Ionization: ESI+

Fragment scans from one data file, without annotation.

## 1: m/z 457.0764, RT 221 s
[
280.0674 = 13
279.0675 = 100
261.0526 = 12
252.0764 = 13
251.0713 = 36
235.0758 = 50
234.0663 = 24
233.0616 = 49
223.0751 = 26
217.0641 = 10
208.0833 = 15
207.0819 = 82
206.0689 = 17
205.0646 = 84
177.0704 = 14
175.0396 = 10
147.0488 = 16
121.0299 = 12
]

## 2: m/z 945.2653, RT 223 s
[
945.2653 = 100
]

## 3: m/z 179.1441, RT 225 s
[
164.0400 = 41
163.1093 = 17
163.0354 = 18
136.0306 = 17
135.0128 = 52
125.0590 = 17
105.0696 = 19
104.0547 = 18
100.9331 = 25
99.0796 = 22
98.9614 = 75
97.9716 = 100
95.0898 = 53
93.0744 = 32
88.0232 = 23
81.0689 = 19
77.0415 = 21
55.0531 = 17
]

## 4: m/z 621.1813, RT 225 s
[
621.1813 = 100
]

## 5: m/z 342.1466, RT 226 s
[
342.1465 = 10
331.1537 = 9
309.0626 = 10
279.0943 = 23
224.1286 = 18
195.0667 = 12
178.0591 = 12
177.0914 = 16
177.0557 = 100
163.0403 = 39
158.9621 = 16
147.0447 = 11
145.0295 = 21
130.9674 = 20
118.0869 = 16
113.9647 = 16
112.9566 = 9
96.9621 = 19
]

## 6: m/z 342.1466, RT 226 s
[
328.1331 = 69
327.1160 = 95
217.2017 = 45
204.9894 = 46
165.0704 = 44
154.1321 = 100
139.0432 = 46
133.0992 = 64
123.1202 = 87
121.1011 = 43
119.0882 = 63
105.0719 = 65
95.0875 = 46
91.0536 = 48
83.0877 = 71
81.0701 = 83
69.0691 = 85
69.0373 = 89
]

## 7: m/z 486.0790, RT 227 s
[
486.0786 = 9
470.0803 = 17
469.0773 = 60
457.0762 = 15
341.2436 = 13
309.0656 = 9
279.0948 = 18
224.1284 = 14
195.0660 = 10
178.0588 = 12
177.0556 = 100
163.0398 = 40
147.0445 = 19
145.0291 = 19
130.9673 = 14
118.0873 = 12
113.9645 = 10
96.9618 = 11
]

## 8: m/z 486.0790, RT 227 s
[
337.0697 = 32
309.0765 = 100
294.0498 = 41
266.0556 = 43
265.0871 = 23
264.0555 = 26
250.0607 = 28
249.0561 = 59
248.0471 = 22
237.0937 = 22
221.0597 = 68
220.0545 = 35
210.0672 = 28
177.0560 = 72
163.0373 = 26
145.0284 = 57
105.0341 = 34
89.0411 = 28
]

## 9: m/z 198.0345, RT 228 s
[
158.9633 = 12
117.9355 = 78
116.9782 = 11
116.9269 = 14
114.9748 = 8
114.9551 = 8
113.9640 = 14
112.9566 = 7
97.9627 = 9
96.9620 = 100
94.9677 = 13
90.9482 = 7
89.9402 = 22
74.0990 = 7
73.9461 = 6
72.9381 = 64
71.9303 = 12
55.9347 = 23
]

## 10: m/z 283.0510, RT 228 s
[
283.0511 = 26
279.0941 = 46
224.1286 = 33
194.1188 = 20
158.9622 = 70
141.9595 = 13
139.9893 = 14
137.9886 = 21
130.9675 = 100
128.9516 = 23
118.0872 = 33
117.9358 = 28
115.9649 = 23
113.9642 = 35
112.9567 = 42
100.0766 = 15
96.9620 = 80
89.9407 = 20
]

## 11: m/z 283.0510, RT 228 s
[
281.1184 = 29
241.1598 = 25
194.0415 = 22
172.8629 = 100
168.0312 = 60
162.1120 = 25
156.9820 = 27
156.8734 = 30
155.9874 = 26
141.9712 = 28
138.9834 = 25
138.0189 = 22
134.0949 = 23
127.9899 = 56
113.9605 = 24
109.9832 = 96
97.9684 = 29
72.9361 = 74
]

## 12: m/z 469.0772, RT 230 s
[
337.0697 = 24
309.0774 = 69
294.0572 = 24
291.0677 = 49
265.0446 = 27
263.0760 = 62
249.0531 = 49
248.0503 = 75
235.0733 = 23
234.0711 = 47
233.0589 = 41
221.0601 = 42
205.0665 = 100
203.0457 = 23
165.0699 = 24
133.0285 = 39
125.9759 = 28
105.0333 = 25
]

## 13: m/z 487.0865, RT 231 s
[
487.0865 = 100
]

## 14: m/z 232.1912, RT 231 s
[
232.1890 = 90
190.1317 = 34
188.0801 = 35
174.1275 = 51
160.9579 = 37
152.9065 = 37
148.9803 = 58
134.8973 = 46
130.9249 = 63
119.0842 = 67
116.0714 = 100
102.0571 = 41
88.0763 = 54
71.0893 = 35
71.0504 = 43
57.0682 = 37
]

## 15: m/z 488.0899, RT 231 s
[
470.0812 = 16
469.0769 = 54
462.1520 = 25
455.3530 = 10
437.3418 = 13
325.0920 = 16
279.0939 = 20
224.1288 = 16
219.1025 = 25
178.0586 = 10
177.0555 = 100
163.0401 = 67
158.9626 = 12
145.0291 = 14
130.9674 = 16
118.0866 = 12
113.9647 = 13
96.9618 = 13
]

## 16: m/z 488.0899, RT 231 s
[
340.1309 = 34
325.1046 = 34
311.0891 = 25
309.0749 = 47
282.1257 = 23
269.0792 = 43
265.0423 = 36
238.0582 = 29
237.0929 = 51
222.0629 = 29
221.0634 = 34
217.0710 = 22
177.0529 = 23
165.0718 = 23
163.0397 = 100
151.0387 = 23
133.0277 = 57
77.0396 = 40
]

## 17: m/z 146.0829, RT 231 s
[
146.0829 = 100
]

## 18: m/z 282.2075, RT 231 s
[
282.2075 = 100
]

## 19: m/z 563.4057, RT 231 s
[
563.4057 = 100
]

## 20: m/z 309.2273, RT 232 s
[
279.0936 = 37
224.1286 = 26
194.1183 = 19
158.9621 = 77
141.9590 = 17
139.9885 = 15
137.9881 = 21
130.9669 = 100
128.9517 = 29
118.0870 = 27
117.9351 = 26
115.9645 = 21
113.9640 = 47
112.9563 = 37
100.0760 = 16
97.9669 = 13
96.9614 = 80
89.9402 = 19
]

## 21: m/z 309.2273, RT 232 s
[
253.1143 = 50
250.8993 = 43
233.9860 = 38
229.1022 = 60
228.2290 = 35
225.8340 = 38
209.0092 = 42
187.0968 = 38
153.0313 = 47
153.0212 = 100
133.0658 = 34
131.0239 = 33
121.9840 = 52
105.0666 = 32
91.0536 = 64
60.0509 = 37
]

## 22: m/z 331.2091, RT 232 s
[
279.0938 = 34
224.1287 = 24
194.1179 = 16
158.9621 = 72
141.9590 = 14
139.9885 = 14
137.9882 = 20
130.9669 = 100
128.9518 = 27
118.0871 = 25
117.9352 = 25
115.9644 = 20
113.9639 = 44
112.9567 = 37
100.0761 = 15
98.9617 = 13
96.9616 = 82
89.9402 = 19
]

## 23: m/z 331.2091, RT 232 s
[
331.2080 = 100
249.9661 = 5
232.8497 = 7
218.0899 = 9
217.8397 = 10
187.9564 = 5
173.0092 = 5
159.9809 = 10
116.9448 = 5
101.0232 = 6
98.9828 = 16
96.9526 = 5
95.9705 = 6
91.0535 = 7
]

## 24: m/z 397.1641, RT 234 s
[
397.1641 = 41
323.1270 = 50
279.0941 = 79
224.1286 = 61
194.1184 = 30
171.1498 = 23
163.0403 = 43
158.9624 = 97
141.9592 = 27
137.9883 = 24
130.9674 = 100
128.9515 = 26
118.0872 = 64
117.9356 = 28
113.9644 = 71
112.9568 = 38
100.0760 = 30
96.9618 = 98
]

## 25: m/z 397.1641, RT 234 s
[
397.1625 = 67
353.1478 = 64
318.1967 = 59
305.1396 = 88
292.1039 = 89
289.0881 = 65
273.1145 = 91
257.0952 = 62
216.9764 = 73
202.0776 = 87
198.0666 = 89
197.0953 = 91
187.0809 = 79
170.1239 = 62
147.0775 = 64
145.0711 = 60
137.0565 = 98
93.0744 = 100
]

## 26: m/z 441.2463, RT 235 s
[
441.2463 = 100
203.1799 = 98
]

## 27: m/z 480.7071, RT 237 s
[
480.7076 = 17
279.0944 = 52
224.1284 = 36
194.1186 = 21
158.9624 = 66
141.9598 = 15
139.9886 = 17
137.9886 = 17
130.9676 = 100
128.9519 = 24
118.0869 = 32
117.9354 = 25
115.9652 = 24
113.9645 = 41
112.9570 = 42
100.0765 = 17
96.9620 = 79
89.9406 = 21
]

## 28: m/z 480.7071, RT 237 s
[
398.0891 = 73
371.0673 = 69
370.1550 = 58
325.1817 = 49
297.1551 = 40
296.0336 = 60
211.1423 = 51
200.9936 = 40
183.1483 = 64
167.0676 = 51
165.1305 = 46
159.0915 = 72
147.0444 = 100
130.0659 = 57
122.0289 = 65
110.0253 = 40
86.0995 = 74
70.0658 = 55
]

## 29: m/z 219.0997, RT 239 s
[
219.0995 = 18
197.1182 = 40
194.1180 = 20
158.9622 = 71
141.9590 = 16
139.9885 = 18
137.9878 = 19
130.9674 = 100
128.9520 = 24
118.0870 = 33
117.9358 = 27
115.9651 = 26
113.9646 = 43
112.9570 = 44
100.0767 = 19
98.9619 = 16
96.9621 = 83
89.9407 = 21
]

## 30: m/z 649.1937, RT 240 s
[
325.0909 = 4
233.0652 = 4
181.0503 = 6
164.0444 = 12
163.0392 = 100
145.0493 = 3
145.0282 = 6
135.0458 = 7
133.0376 = 3
109.0290 = 3
97.0293 = 8
85.0295 = 16
]

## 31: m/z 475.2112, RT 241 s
[
475.2112 = 100
]

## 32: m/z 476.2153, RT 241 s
[
354.2849 = 18
279.0935 = 43
224.1282 = 37
194.1181 = 24
171.1499 = 19
158.9621 = 85
141.9594 = 20
137.9882 = 19
130.9671 = 100
128.9520 = 27
118.0869 = 39
117.9351 = 28
115.9645 = 27
113.9642 = 52
112.9566 = 42
100.0764 = 23
96.9616 = 89
89.9407 = 21
]

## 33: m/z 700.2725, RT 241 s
[
520.2058 = 49
502.2037 = 100
501.1867 = 39
490.1967 = 37
487.1789 = 88
470.1712 = 50
443.1572 = 51
441.1458 = 43
427.1566 = 39
395.1263 = 33
381.1255 = 30
339.1030 = 36
322.9953 = 34
297.1156 = 45
284.1026 = 32
265.0828 = 63
218.9724 = 42
137.0609 = 31
]

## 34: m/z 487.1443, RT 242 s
[
487.1443 = 100
]

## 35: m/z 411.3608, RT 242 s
[
411.3594 = 40
237.1650 = 32
189.1680 = 49
163.1520 = 100
149.1329 = 37
138.0194 = 38
135.1169 = 41
131.0865 = 32
123.1172 = 35
121.0999 = 54
115.0372 = 35
112.9970 = 51
109.0997 = 33
108.0491 = 39
107.0839 = 82
105.0734 = 65
91.0515 = 50
71.0474 = 35
]

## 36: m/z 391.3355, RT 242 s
[
391.3355 = 100
]

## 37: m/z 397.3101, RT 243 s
[
397.3101 = 100
391.3360 = 81
]

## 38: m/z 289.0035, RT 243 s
[
279.0942 = 58
224.1288 = 37
194.1181 = 22
163.0399 = 64
158.9624 = 75
141.9595 = 19
139.9881 = 18
137.9884 = 20
130.9673 = 100
128.9517 = 24
118.0872 = 35
117.9356 = 30
115.9650 = 28
113.9644 = 43
112.9570 = 45
100.0767 = 20
96.9619 = 82
89.9408 = 22
]

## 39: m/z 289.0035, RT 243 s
[
250.9836 = 100
215.7932 = 60
197.8700 = 57
176.9323 = 73
165.8639 = 52
151.1249 = 45
84.0838 = 74
]

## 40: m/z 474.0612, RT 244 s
[
303.0508 = 15
279.0939 = 42
241.0865 = 24
224.1290 = 30
194.1183 = 18
171.1500 = 19
158.9622 = 72
137.9885 = 19
130.9673 = 100
128.9516 = 23
118.0875 = 29
117.9355 = 27
115.9647 = 23
113.9642 = 36
112.9568 = 42
100.0765 = 15
96.9617 = 80
89.9406 = 20
]

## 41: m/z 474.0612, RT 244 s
[
380.0261 = 20
355.0168 = 18
354.0168 = 18
297.0088 = 19
296.0190 = 60
295.0058 = 60
293.9979 = 100
272.0455 = 21
268.0181 = 69
247.9852 = 28
240.0245 = 20
232.0667 = 19
224.9952 = 22
205.0662 = 19
200.9635 = 23
195.0772 = 25
194.0711 = 19
161.9730 = 19
]

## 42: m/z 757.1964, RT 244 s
[
757.1962 = 20
303.0500 = 19
279.0937 = 37
241.0861 = 18
224.1288 = 28
194.1177 = 17
171.1497 = 21
158.9620 = 70
137.9883 = 18
130.9674 = 100
128.9516 = 23
118.0871 = 28
117.9353 = 25
115.9648 = 24
113.9643 = 33
112.9566 = 39
96.9617 = 79
89.9404 = 21
]

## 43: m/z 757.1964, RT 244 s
[
353.0206 = 8
339.1098 = 9
335.1755 = 8
303.0486 = 24
299.0570 = 9
288.0593 = 11
287.0545 = 49
191.0327 = 12
184.0740 = 45
178.0571 = 18
177.0575 = 100
163.0388 = 36
145.0668 = 8
145.0284 = 38
131.0501 = 15
125.0020 = 9
]

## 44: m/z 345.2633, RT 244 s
[
345.2637 = 56
327.2524 = 34
279.0939 = 86
230.9978 = 38
224.1282 = 76
194.1178 = 38
171.1493 = 53
163.0397 = 88
158.9621 = 81
141.9595 = 31
130.9673 = 100
118.0870 = 76
117.9356 = 29
115.9647 = 33
113.9644 = 97
112.9565 = 35
100.0763 = 36
96.9618 = 90
]

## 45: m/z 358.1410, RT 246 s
[
341.1376 = 26
340.1296 = 23
339.1234 = 41
325.0926 = 37
322.1161 = 25
321.1126 = 100
279.0935 = 39
224.1289 = 45
194.1180 = 22
163.0394 = 33
158.9622 = 63
130.9674 = 78
118.0873 = 43
117.9352 = 22
113.9644 = 48
112.9570 = 29
100.0765 = 21
96.9617 = 68
]

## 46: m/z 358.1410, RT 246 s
[
327.1172 = 39
325.1049 = 90
275.0775 = 41
264.0765 = 38
253.0917 = 42
236.0894 = 43
220.0867 = 84
219.0758 = 56
207.0828 = 46
191.0821 = 55
189.0718 = 43
182.0722 = 50
178.0807 = 38
172.0404 = 40
165.0704 = 94
162.0688 = 100
147.0462 = 56
137.0596 = 76
]

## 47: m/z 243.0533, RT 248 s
[
207.0720 = 31
207.0395 = 36
201.9581 = 48
160.9569 = 35
158.9901 = 28
132.9557 = 75
116.9530 = 88
114.9587 = 100
110.0737 = 27
102.0472 = 27
101.9514 = 33
99.9544 = 30
96.9572 = 28
91.0535 = 32
89.9679 = 29
87.9609 = 36
83.9708 = 31
83.0619 = 48
]

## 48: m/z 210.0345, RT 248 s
[
192.9359 = 14
183.0635 = 21
179.0690 = 19
168.0815 = 41
152.0785 = 17
151.8943 = 22
150.0732 = 25
149.0648 = 26
128.9530 = 95
126.9587 = 17
120.0803 = 23
109.9728 = 20
109.0978 = 15
105.0344 = 23
102.9570 = 19
102.0522 = 49
96.9608 = 100
69.0696 = 16
]

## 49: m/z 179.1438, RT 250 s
[
179.1438 = 100
]

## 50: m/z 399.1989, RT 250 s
[
326.1054 = 33
319.0259 = 45
276.0703 = 38
271.9290 = 52
238.1519 = 39
237.1505 = 100
235.1097 = 60
221.1165 = 41
219.1234 = 73
187.0187 = 35
185.0456 = 49
165.1301 = 35
157.0531 = 85
133.1020 = 34
131.0469 = 35
126.9488 = 42
124.9935 = 43
111.0814 = 56
]

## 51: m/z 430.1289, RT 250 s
[
430.1289 = 100
]

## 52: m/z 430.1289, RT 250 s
[
270.0896 = 23
269.0843 = 44
252.0793 = 33
251.0728 = 85
249.0597 = 19
239.0738 = 20
238.0654 = 100
201.0392 = 21
185.0139 = 17
170.0027 = 25
163.0184 = 17
155.9897 = 60
147.9978 = 17
141.9715 = 27
127.9932 = 25
122.9902 = 19
113.9788 = 32
109.9822 = 26
]

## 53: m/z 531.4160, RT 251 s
[
531.4160 = 100
]

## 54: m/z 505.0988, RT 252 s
[
505.0988 = 100
]

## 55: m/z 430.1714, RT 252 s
[
430.1714 = 100
]

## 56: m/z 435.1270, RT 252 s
[
435.1270 = 68
430.1714 = 100
]

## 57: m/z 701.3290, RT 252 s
[
701.3287 = 17
279.0944 = 43
224.1285 = 30
194.1190 = 18
158.9627 = 79
139.9889 = 18
137.9886 = 21
130.9675 = 100
128.9520 = 28
118.0874 = 29
117.9356 = 30
115.9650 = 27
113.9646 = 40
112.9569 = 40
100.0764 = 17
98.9626 = 15
96.9620 = 84
89.9406 = 19
]

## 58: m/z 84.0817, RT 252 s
[
84.0817 = 100
]

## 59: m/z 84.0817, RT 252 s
[
84.0817 = 100
82.0658 = 14
57.0355 = 4
]

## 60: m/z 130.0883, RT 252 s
[
130.0883 = 100
]

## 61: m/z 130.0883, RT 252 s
[
130.0872 = 49
85.0843 = 7
84.0816 = 100
82.0661 = 3
]

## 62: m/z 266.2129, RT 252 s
[
266.2130 = 100
]

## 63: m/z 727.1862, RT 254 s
[
279.0937 = 40
267.1204 = 20
224.1289 = 30
194.1186 = 17
158.9624 = 75
139.9885 = 18
137.9882 = 21
130.9673 = 100
128.9518 = 24
118.0870 = 28
117.9356 = 27
115.9647 = 24
113.9641 = 36
112.9569 = 42
100.0762 = 16
98.9624 = 15
96.9618 = 87
89.9407 = 21
]

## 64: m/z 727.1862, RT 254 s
[
700.2978 = 5
564.9496 = 7
413.2115 = 4
345.0619 = 6
304.0478 = 10
303.0471 = 29
293.1050 = 8
276.0941 = 4
275.0934 = 11
230.0599 = 7
149.0614 = 14
145.0463 = 8
137.0251 = 5
132.0538 = 18
131.0504 = 100
103.0522 = 6
97.0344 = 5
71.0902 = 8
]

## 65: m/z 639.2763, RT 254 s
[
639.2763 = 100
]

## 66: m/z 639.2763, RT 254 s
[
451.1935 = 34
430.0146 = 32
351.8520 = 31
347.0886 = 54
335.8912 = 36
304.1292 = 55
197.8740 = 35
197.0327 = 49
184.0522 = 33
181.0556 = 34
175.0739 = 37
161.0110 = 53
159.0819 = 100
154.0829 = 53
145.0762 = 53
]

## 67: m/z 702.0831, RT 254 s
[
702.0831 = 100
]

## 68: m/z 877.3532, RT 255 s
[
865.3762 = 17
865.1257 = 35
864.8771 = 57
864.6257 = 92
864.3752 = 100
864.1245 = 91
863.8727 = 49
702.6840 = 17
702.4815 = 19
702.2850 = 16
279.0940 = 17
158.9624 = 46
130.9675 = 55
118.0870 = 16
117.9351 = 16
113.9643 = 20
112.9569 = 22
96.9619 = 46
]

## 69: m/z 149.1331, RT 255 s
[
149.1331 = 100
]

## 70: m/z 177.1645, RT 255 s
[
177.1645 = 47
149.1331 = 100
]

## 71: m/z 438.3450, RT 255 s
[
438.3450 = 100
425.3414 = 22
410.3497 = 19
409.3465 = 58
397.3101 = 20
391.3359 = 17
309.1183 = 9
203.1801 = 20
188.0924 = 20
177.1645 = 7
149.1331 = 15
]

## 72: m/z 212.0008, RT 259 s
[
154.0769 = 18
143.8590 = 18
128.9627 = 84
128.9529 = 49
120.0820 = 43
100.9306 = 18
98.9636 = 44
96.9604 = 100
79.0528 = 17
55.9365 = 23
]

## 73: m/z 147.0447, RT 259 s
[
147.0447 = 25
145.0291 = 17
141.9597 = 24
139.9890 = 17
137.9883 = 20
130.9674 = 100
128.9519 = 24
118.0874 = 58
117.9606 = 13
117.9356 = 29
115.9647 = 30
113.9646 = 67
112.9569 = 43
100.0767 = 26
98.9625 = 16
97.9676 = 16
96.9621 = 83
89.9408 = 21
]

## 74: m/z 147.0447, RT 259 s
[
105.9510 = 100
60.9922 = 73
]
